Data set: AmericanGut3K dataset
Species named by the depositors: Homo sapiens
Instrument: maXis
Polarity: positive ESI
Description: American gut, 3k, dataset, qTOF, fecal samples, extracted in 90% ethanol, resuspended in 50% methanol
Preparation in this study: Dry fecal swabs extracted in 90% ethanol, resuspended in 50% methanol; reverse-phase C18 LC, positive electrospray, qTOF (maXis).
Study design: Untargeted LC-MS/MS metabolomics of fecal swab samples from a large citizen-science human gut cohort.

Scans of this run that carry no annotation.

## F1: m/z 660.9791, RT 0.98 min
220.8960|81.3  335.2752|100.0  366.7326|53.1  419.7887|65.6  495.9983|65.6  540.0153|50.0  542.8289|93.8  546.8140|56.3  603.6800|59.4  615.1298|53.1  621.9906|50.0

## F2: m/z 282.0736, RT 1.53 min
164.9302|7.3  178.9562|8.1  182.0614|46.4  188.0064|5.9  191.9713|5.3  194.0613|8.9  210.0249|7.3  210.0523|39.4  210.0945|13.4  211.0631|9.5  211.0969|19.6  213.9214|8.4  230.0792|10.6  234.8712|10.9  237.8780|8.7  238.0863|100.0  239.0880|28.8  244.8975|8.9  253.0298|5.9  255.0774|6.4  266.2475|7.0  275.9246|8.9

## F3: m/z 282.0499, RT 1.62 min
123.1139|8.4  152.0554|6.7  152.9703|5.0  154.0667|7.8  168.0811|4.5  181.1673|5.9  182.0548|7.0  183.0623|10.6  194.0650|4.7  210.0506|14.5  210.0903|33.0  211.0510|5.6  211.0931|6.7  223.0624|7.8  238.0863|100.0  239.0958|6.7  263.9072|6.7  267.1424|7.5  278.9062|7.3

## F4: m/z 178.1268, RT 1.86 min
91.0536|35.7  115.9673|14.7  119.0489|100.0  128.9497|14.0  131.0018|69.9  154.9431|30.1  158.9609|16.1  168.0131|19.6

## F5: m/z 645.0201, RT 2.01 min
161.0154|23.2  235.9369|40.6  253.0079|65.2  266.8667|49.3  389.7181|49.3  430.9187|26.1  448.8887|33.3  455.9697|31.9  523.0015|27.5  529.9220|42.0  539.7467|23.2  570.9080|31.9  572.7260|36.2  574.9681|40.6  582.7720|34.8  599.4415|49.3  608.0324|23.2  615.7102|23.2  641.5099|43.5  645.0153|100.0

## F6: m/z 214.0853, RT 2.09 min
119.9366|6.0  125.9874|6.0  137.0975|9.6  151.1520|8.7  162.0120|8.1  171.0635|6.0  185.0710|8.1  186.0568|24.7  189.1360|8.4  191.9410|4.8  195.1066|10.8  201.9390|5.4  202.0446|8.4  202.8728|5.1  214.0859|100.0

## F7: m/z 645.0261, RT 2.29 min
209.0345|59.1  213.0972|54.6  235.0921|43.2  378.7820|79.6  415.8954|68.2  458.9113|52.3  550.7681|45.5  579.8016|50.0  594.5148|38.7  597.3239|70.5  626.7947|40.9  641.5086|68.2  645.0247|100.0

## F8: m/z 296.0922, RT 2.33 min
90.9754|5.5  91.0558|5.5  134.9978|4.9  168.0819|11.0  180.0795|5.9  181.0358|3.7  185.0798|5.1  209.0881|4.3  215.8992|4.3  249.1201|4.7  251.9853|7.3  256.8964|5.1  257.0628|3.7  268.0553|4.5  271.9418|6.5  277.1708|6.9  296.0934|100.0

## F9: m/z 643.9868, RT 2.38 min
186.9638|51.1  245.8924|46.8  288.8908|38.3  290.8597|55.3  317.9930|100.0  375.8358|51.1  382.8786|34.0  393.9075|51.1  433.0042|63.8  439.9754|40.4  445.1678|34.0  458.9219|70.2  463.0122|72.3  484.9397|53.2  492.8342|42.6  513.0944|34.0  517.2310|48.9  530.0945|55.3  530.7676|53.2  533.2383|36.2  534.9333|44.7  536.9338|57.4  575.3594|44.7  613.0454|34.0  622.0284|36.2  640.9747|61.7  641.5175|48.9  641.7765|34.0

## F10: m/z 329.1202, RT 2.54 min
107.0826|10.3  136.9738|11.0  169.0916|11.0  180.0811|7.3  182.0607|65.6  183.0604|7.0  192.9579|9.5  194.0595|7.7  210.0549|8.1  210.0911|34.8  211.0614|21.6  212.1108|16.5  230.0682|8.8  236.0645|24.5  238.0867|100.0  239.0875|20.5  256.0972|7.7  257.0984|11.0  272.9003|11.0  282.0773|45.1  283.0840|24.5  284.0772|8.8  284.1233|24.5  293.7637|6.6  301.8610|9.5  308.8704|9.5  310.1043|54.9  311.1121|19.4  312.1227|12.1  327.2169|7.3  329.1160|19.8

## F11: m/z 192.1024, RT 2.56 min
118.0580|6.0  121.9724|5.8  126.9492|4.4  132.0803|6.2  135.0460|12.6  150.0886|11.5  159.0105|6.9  168.9673|5.8  169.9542|5.5  192.1031|100.0

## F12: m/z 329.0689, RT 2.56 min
154.0612|3.6  182.0594|35.0  183.0680|4.5  190.9515|3.3  194.0548|8.9  205.9555|3.1  210.0540|27.9  210.0928|51.9  210.1495|5.5  211.0533|14.2  211.8272|5.5  212.1074|19.9  213.1068|4.5  222.0547|3.8  236.0596|6.0  238.0851|74.0  238.9343|3.4  239.0885|7.4  256.0945|7.0  280.8318|4.5  282.0738|38.2  282.1519|5.1  283.0746|16.1  284.1295|18.5  285.1364|4.3  289.0045|3.4  297.0339|4.1  304.9527|6.2  305.9115|3.4  310.1078|100.0  311.0277|3.3  311.1120|19.0  312.1124|8.7  313.1039|3.3  318.9107|4.5  329.0667|21.1

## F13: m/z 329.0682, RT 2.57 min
89.0602|4.1  117.0941|3.7  154.0654|7.0  162.0142|8.5  172.0213|7.6  172.8712|5.4  179.0744|6.1  182.0606|17.4  184.0760|4.6  189.1208|3.7  194.0599|8.5  207.0033|6.5  210.0533|34.0  210.0923|38.1  211.0999|7.8  212.1079|15.0  213.1128|4.4  228.0649|3.5  238.0867|100.0  239.0899|24.0  240.9016|7.8  246.0746|5.9  256.0956|18.3  259.0055|5.4  282.0753|51.4  283.0752|15.7  284.0701|4.1  284.1017|7.8  284.1322|14.6  285.1476|5.4  286.1244|4.6  310.1085|86.0  311.1245|16.1  311.1717|5.4  313.1028|3.9  329.0700|27.4

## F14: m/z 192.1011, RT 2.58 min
127.0711|14.0  137.0414|9.4  139.9823|8.8  144.9871|8.8  149.0833|9.7  150.0898|5.1  151.0999|10.5  174.9411|9.7  192.1041|100.0

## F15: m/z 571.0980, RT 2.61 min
279.0910|6.6  293.0121|14.3  301.0731|100.0  302.0762|11.6  303.0662|3.4

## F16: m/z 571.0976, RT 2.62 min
226.0258|2.0  279.0905|4.0  293.0126|18.2  294.0148|2.1  301.0732|100.0  302.0766|16.5  303.0726|2.8

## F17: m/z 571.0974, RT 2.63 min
279.0905|3.6  293.0132|16.5  294.0138|2.0  295.0101|2.0  301.0727|100.0  302.0741|10.7  303.0718|4.9

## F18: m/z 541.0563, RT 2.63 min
108.0445|3.0  156.0116|54.9  157.0136|4.7  271.0317|100.0  272.0349|16.2  273.0286|8.1

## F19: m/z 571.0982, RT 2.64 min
293.0125|20.3  301.0734|100.0  302.0760|15.0  303.0710|4.9

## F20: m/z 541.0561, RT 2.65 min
116.0298|2.2  156.0114|50.0  157.0132|3.8  271.0317|100.0  272.0339|14.8  273.0300|4.5

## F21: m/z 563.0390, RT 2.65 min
156.0114|4.3  204.0399|2.8  271.0318|16.9  279.0914|9.5  293.0145|100.0  294.0145|16.9  295.0110|10.6  311.0228|4.0  345.0018|7.5  363.0077|6.7  364.0113|2.8

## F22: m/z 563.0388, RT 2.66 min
156.0097|4.6  271.0352|9.6  279.0927|2.9  292.9650|2.9  293.0133|100.0  294.0148|14.0  295.0080|13.5  311.0226|2.1  363.0073|2.3

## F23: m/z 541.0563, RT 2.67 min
156.0109|43.7  158.0066|2.5  271.0317|100.0  272.0318|12.4  273.0247|7.9

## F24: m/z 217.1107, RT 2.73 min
122.8717|64.5  124.9109|46.7  132.0451|57.8  140.9940|40.0  147.9955|100.0  155.9709|57.8  175.9384|86.6  180.9913|40.0  203.0271|40.0  204.0255|71.1

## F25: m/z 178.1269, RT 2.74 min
114.9715|50.0  119.0486|100.0  135.9422|21.0

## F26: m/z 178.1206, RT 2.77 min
87.0443|6.9  114.9517|6.9  114.9697|5.6  119.0494|10.6  127.9705|8.8  129.0510|8.4  136.8792|8.4  137.0586|12.2  143.1036|6.2  146.9786|5.0  153.9571|11.9  161.0589|7.5  178.1227|100.0

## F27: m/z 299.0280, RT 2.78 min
78.9794|12.4  93.0331|7.6  108.0486|5.4  116.0280|14.3  120.0602|11.1  122.9877|7.3  135.0159|8.3  136.0173|8.0  148.0510|8.9  149.0541|9.9  152.0605|6.1  161.0953|7.0  166.9983|15.3  182.0560|6.7  183.1087|7.6  184.0075|100.0  185.0136|8.3  198.0928|10.2  211.0791|7.0  239.0662|6.1  239.2349|9.2  246.0281|11.5  253.1053|8.0  254.9920|8.9  256.0873|8.0  265.8807|9.2  279.2321|7.6  283.1797|8.9  285.0326|7.0  297.1156|6.1  299.0295|83.7

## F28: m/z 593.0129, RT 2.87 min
285.0207|2.7  307.0026|100.0  308.0050|12.5  308.9998|38.2  310.0009|3.7  325.0164|3.5

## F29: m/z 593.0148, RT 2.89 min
307.0019|100.0  308.0054|11.4  308.9999|39.8  310.0034|4.8

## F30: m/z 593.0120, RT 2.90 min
307.0026|100.0  308.0033|11.2  308.9992|35.8  310.0016|2.8  310.9981|2.5  325.0151|2.9

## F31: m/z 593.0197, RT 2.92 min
156.0108|2.1  307.0021|100.0  308.0053|13.5  308.9995|29.2  310.0019|4.2  325.0147|3.1

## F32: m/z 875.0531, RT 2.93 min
135.0027|4.2  156.0121|4.4  247.9365|3.7  255.1128|5.7  275.0008|4.6  285.0207|4.8  285.9463|4.8  287.0182|5.5  307.0027|100.0  308.0038|15.1  309.0015|29.2  309.9491|4.8  325.0247|4.0  330.9868|5.9  445.9784|8.3  447.5061|9.0  447.9890|3.9  476.8931|5.9  489.8322|4.6  512.9465|3.9  520.8905|6.1  590.9460|4.4  591.0263|11.6  592.9941|5.3  594.2223|4.0  596.2980|4.2  609.0073|3.9  609.7164|4.4  612.0313|4.6  624.9975|4.8  630.9705|4.8  642.4425|4.4  648.9755|4.2  656.9227|4.8  744.8630|4.0  805.8588|4.4

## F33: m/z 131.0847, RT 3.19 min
86.0957|16.5  90.8972|8.0  91.0296|6.6  113.9646|16.2  117.0607|6.0  120.0232|8.2  122.0186|6.0  126.9693|8.0  131.0854|100.0

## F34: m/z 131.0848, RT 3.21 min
86.0966|15.5  108.9181|21.3  116.0658|15.2  122.0196|11.0  126.9977|9.7  131.0861|100.0

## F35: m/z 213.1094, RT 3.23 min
84.9606|14.7  124.9898|7.3  131.9294|5.7  142.9870|9.7  143.9950|7.0  155.9621|5.7  167.1087|13.7  167.9517|5.3  189.9959|6.3  203.9411|8.7  213.1115|100.0

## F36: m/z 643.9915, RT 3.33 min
121.0639|64.3  161.0792|100.0  287.1570|40.5  298.9516|38.1  319.0246|50.0  330.7768|40.5  374.0302|69.0  411.9417|73.8  426.0338|59.5  452.8935|40.5  541.2560|76.2  587.3463|76.2  601.8371|66.7  602.0245|45.2  607.6873|54.7  607.7681|57.1  619.9192|47.6  640.9909|71.4  641.5011|45.2

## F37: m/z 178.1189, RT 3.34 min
114.9732|55.7  119.0517|100.0  120.0517|45.7  130.9967|30.0  136.9345|84.2  159.0043|44.3  174.0437|41.4

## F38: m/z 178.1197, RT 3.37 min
91.0539|7.5  110.1039|5.5  119.0483|10.3  125.0249|8.8  135.9251|10.8  145.0618|6.0  155.9758|11.1  178.1225|100.0

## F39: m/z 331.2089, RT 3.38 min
112.0364|2.3  115.8972|1.8  136.9538|1.8  149.1352|1.6  183.0062|2.5  184.0791|2.3  193.1590|2.7  198.9987|2.3  207.1135|1.8  210.9677|2.4  213.9875|3.4  223.1167|1.7  227.0947|2.2  240.8734|2.5  249.9044|1.6  272.8546|1.7  283.8764|1.9  284.9477|2.4  318.0482|2.9  321.0206|2.1  328.1554|2.5  329.1925|11.5  331.2092|100.0

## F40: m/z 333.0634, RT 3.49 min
137.0582|7.5  193.0135|7.8  212.0926|7.5  227.2093|18.0  231.0725|8.1  247.0605|10.8  254.0946|6.8  271.1552|7.8  275.9046|8.5  292.9607|11.9  325.8412|5.4  331.1936|11.2  331.2171|13.9  333.0656|100.0
